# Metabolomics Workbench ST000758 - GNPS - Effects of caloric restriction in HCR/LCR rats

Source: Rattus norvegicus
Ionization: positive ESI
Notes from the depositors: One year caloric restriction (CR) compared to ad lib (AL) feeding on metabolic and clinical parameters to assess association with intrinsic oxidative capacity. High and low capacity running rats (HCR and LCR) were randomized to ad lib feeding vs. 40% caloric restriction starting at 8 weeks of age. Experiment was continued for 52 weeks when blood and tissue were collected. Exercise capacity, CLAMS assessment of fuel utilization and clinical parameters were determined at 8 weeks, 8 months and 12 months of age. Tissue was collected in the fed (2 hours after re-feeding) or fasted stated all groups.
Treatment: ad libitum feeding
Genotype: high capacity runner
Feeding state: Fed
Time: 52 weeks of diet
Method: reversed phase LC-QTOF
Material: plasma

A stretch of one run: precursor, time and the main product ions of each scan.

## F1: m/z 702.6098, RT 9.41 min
685.619 9
685.572 30
667.573 4
429.093 8
384.374 3
383.365 100
382.128 4
381.339 4
371.098 4
370.349 11
369.351 44
355.063 3
320.222 6
319.215 7
257.227 4
215.180 4
161.136 5
147.116 4
135.117 5

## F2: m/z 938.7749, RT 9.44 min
938.773 100
921.747 45
903.738 81
665.509 13
647.499 11
639.493 6
621.485 8
577.516 98
575.500 8
309.221 10
291.210 3

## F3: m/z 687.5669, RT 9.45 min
687.562 64
369.351 100
319.227 30
301.216 5

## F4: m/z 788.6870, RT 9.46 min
788.682 100
771.633 1
601.513 4
599.502 2
575.498 1
515.409 2
491.403 4
489.388 3
184.074 3
102.129 25

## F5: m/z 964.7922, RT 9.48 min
964.786 100
947.760 19
929.751 51
665.505 6
647.503 6
645.483 2
627.531 3
625.519 2
615.494 2
605.540 2
603.530 48
601.517 4
309.221 4

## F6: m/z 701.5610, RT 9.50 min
699.319 6
699.283 4
685.548 15
399.387 74
398.385 100
397.380 47
396.374 14
395.364 4
383.365 61
369.350 58
333.208 38
319.242 6
319.223 28
317.208 9
305.239 5
304.232 9
303.236 9
301.216 14
287.282 6
287.267 8
262.262 4
243.205 4
194.194 4
163.153 4
161.134 6
151.115 5
147.118 8
135.115 7
121.099 4

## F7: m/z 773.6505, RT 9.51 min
773.642 100
756.505 16
738.624 3
715.577 12
711.564 15
657.435 4
580.527 2
370.356 4
369.365 4
369.343 1
184.075 13
135.124 3
111.092 29
110.063 4

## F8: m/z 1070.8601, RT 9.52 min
1070.863 31
680.593 13
663.567 100
369.351 59
295.226 40
277.216 8

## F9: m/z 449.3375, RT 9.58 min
449.337 100
102.127 4
59.063 79

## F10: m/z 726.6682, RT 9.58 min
726.660 100
709.636 4
691.661 3
691.617 1
685.427 1
663.566 1
537.487 7
523.478 6
509.458 7
495.445 8
481.460 1
481.425 8
467.416 3
467.399 3
453.419 2
453.388 5
439.364 2
425.380 2
407.393 1
399.394 6
399.370 1
398.390 15
397.384 11
383.366 3
383.337 3
372.370 2
369.351 4
367.338 1
314.290 1
312.231 3
311.216 1
201.165 1
161.133 1
147.124 1
88.114 16
59.064 1

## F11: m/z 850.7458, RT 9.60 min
850.743 100
833.746 3
833.713 3
833.674 4
833.524 2
832.709 1
817.635 3
815.765 4
815.735 13
815.652 11
799.637 5
763.581 2
707.574 2
689.645 2
689.623 1
661.633 3
605.512 2
591.522 2
591.498 7
579.539 2
577.507 6
577.481 7
575.496 6
573.482 5
563.497 2
559.501 10
551.493 2
551.469 2
547.344 1
537.523 12
537.490 7
493.378 3
369.344 4
313.275 2
102.129 1
88.114 1

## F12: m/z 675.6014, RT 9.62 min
675.598 100
673.416 1
658.625 3
657.460 1
640.621 34
397.378 11
369.354 3
368.342 2
367.335 1
360.348 6
359.290 2
333.284 2
305.247 3
279.232 4
177.157 1

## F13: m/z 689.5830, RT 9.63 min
689.577 100
370.356 4
369.349 89
368.338 3
321.241 31
319.226 6
303.231 6
205.159 4
189.165 3
161.132 3
147.116 3

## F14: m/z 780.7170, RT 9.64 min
763.648 18
763.612 14
762.661 8
745.666 4
745.615 100
733.577 5
727.607 10
721.489 8
721.460 9
679.563 13
623.496 23
597.467 4
574.472 3
567.443 11
511.370 7
493.363 5
493.339 6
492.337 6
491.333 7
475.328 15
397.379 13
395.316 10
370.356 4
369.351 72
353.211 16
297.151 15
241.081 10
239.056 4
239.038 9
221.044 6
199.077 7
184.075 5
175.146 5
116.146 7
102.128 11
88.114 35

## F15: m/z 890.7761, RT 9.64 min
890.771 100
873.746 41
855.736 11
619.523 2
617.508 43
603.526 4
599.499 5
593.509 12
591.494 29
589.475 7
579.528 5
577.513 20
575.498 23
573.481 2
571.465 1
279.227 1

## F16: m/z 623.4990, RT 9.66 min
623.499 100
606.639 2
606.610 5
606.574 3
579.435 3
567.443 37
511.381 18
369.355 9
367.340 9
353.230 2
353.209 28
297.148 60
279.139 7
255.140 12
241.088 52
239.236 3
199.075 35
85.106 3

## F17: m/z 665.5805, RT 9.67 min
665.578 100
648.679 4
648.649 3
648.548 3
647.671 4
647.626 2
497.273 2
383.328 54
381.298 3
371.355 11
370.377 3
370.353 22
369.350 45
297.240 15
296.234 2
295.225 35
279.233 8
278.222 2
277.215 44
259.239 4
247.235 3
219.214 2
193.193 3
179.144 9
175.145 3
161.134 3
149.125 2
147.117 2
137.133 2
135.117 5

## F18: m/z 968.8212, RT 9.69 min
968.815 99
951.797 4
933.784 100
653.544 4
651.531 14
649.513 13
631.563 16
623.495 4
607.553 5
606.554 6
605.545 14
603.533 8

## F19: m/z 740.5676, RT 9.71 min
740.568 61
723.553 3
705.622 4
694.557 24
663.570 8
523.469 6
509.450 4
495.438 12
481.423 6
467.405 8
369.350 100
295.226 4

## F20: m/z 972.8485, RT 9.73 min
972.844 100
969.712 2
955.833 1
937.810 47
937.693 3
923.760 2
919.795 4
659.572 2
658.574 2
657.565 3
653.536 2
601.515 2
599.507 2
369.348 2

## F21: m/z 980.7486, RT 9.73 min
963.721 100
945.782 3
655.488 11
291.233 7

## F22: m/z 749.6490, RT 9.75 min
749.649 100
714.712 1
672.576 7
370.354 14
369.351 13
368.334 1
367.335 1
304.237 1
161.135 1
59.063 5

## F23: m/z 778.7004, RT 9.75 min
778.696 100
761.630 5
743.616 17
731.582 1
725.595 1
603.527 1
589.522 1
577.524 1
575.499 3
563.490 1
561.485 2
549.482 1
547.471 2
535.471 2
533.457 2
521.454 2
519.442 2
509.453 1
507.441 4
507.336 1
505.421 4
491.404 1
491.334 3
481.423 6
479.407 3
479.305 1
477.389 1
473.328 2
461.288 1
369.350 1
263.236 1
239.058 1
237.043 1
221.048 2
88.113 10

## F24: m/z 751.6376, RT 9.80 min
749.274 4
734.616 5
716.656 15
398.386 7
397.381 7
369.346 4
89.117 12
88.114 100
59.063 4

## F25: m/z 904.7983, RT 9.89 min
899.760 9
899.716 60
887.770 95
869.898 8
869.793 75
855.764 7
855.734 24
855.708 21
761.644 7
645.545 11
631.523 31
631.467 8
629.549 11
617.510 67
607.516 11
605.536 11
605.510 53
603.522 9
603.495 25
601.521 14
599.505 27
593.552 26
591.535 100
589.553 12
589.517 9
589.484 21
585.511 20
577.527 16
577.507 17
573.466 8
563.573 10
559.493 15
493.373 11
369.348 11
279.220 8
173.155 7

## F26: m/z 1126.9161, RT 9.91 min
1126.910 100
1091.912 7
1070.910 2
1035.820 2
982.755 1
979.743 3
899.715 3
897.685 3
887.731 3
871.731 10
869.725 2
853.725 1
843.723 1
797.583 1
779.573 2
753.563 1
747.603 8
631.486 4
629.485 1
615.492 15
605.471 2
589.480 10
577.512 17
573.483 1
573.405 1
533.439 2
505.382 1
493.383 4
491.368 3
467.372 3
369.353 2
339.284 1
313.275 2
277.220 1
184.071 1
166.098 4

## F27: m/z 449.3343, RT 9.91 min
59.063 100

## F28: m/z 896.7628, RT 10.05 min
896.758 96
893.883 5
879.734 74
861.724 8
623.490 4
622.487 3
601.512 24
599.497 100
597.483 23
577.506 11
576.502 11
575.498 4
550.486 3
337.273 5
263.236 6

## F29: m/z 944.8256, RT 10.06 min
927.787 100
909.784 15
909.715 4
902.723 10
671.500 28
647.555 7
645.539 26
643.521 11
633.578 20
631.563 27
625.511 21
623.498 77
617.509 25
615.494 22
599.501 94
597.482 4
589.474 4
370.354 5
369.352 15
313.274 17
311.236 4
287.236 5
277.216 6
269.225 6
203.179 6

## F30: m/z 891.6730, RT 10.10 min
891.672 100
874.759 2
874.605 1
632.567 1
623.491 1
604.556 1
604.530 1
603.502 1
578.535 1
578.513 1
577.517 1
576.502 2
575.503 2
563.496 1
102.129 1
89.117 1
88.114 10
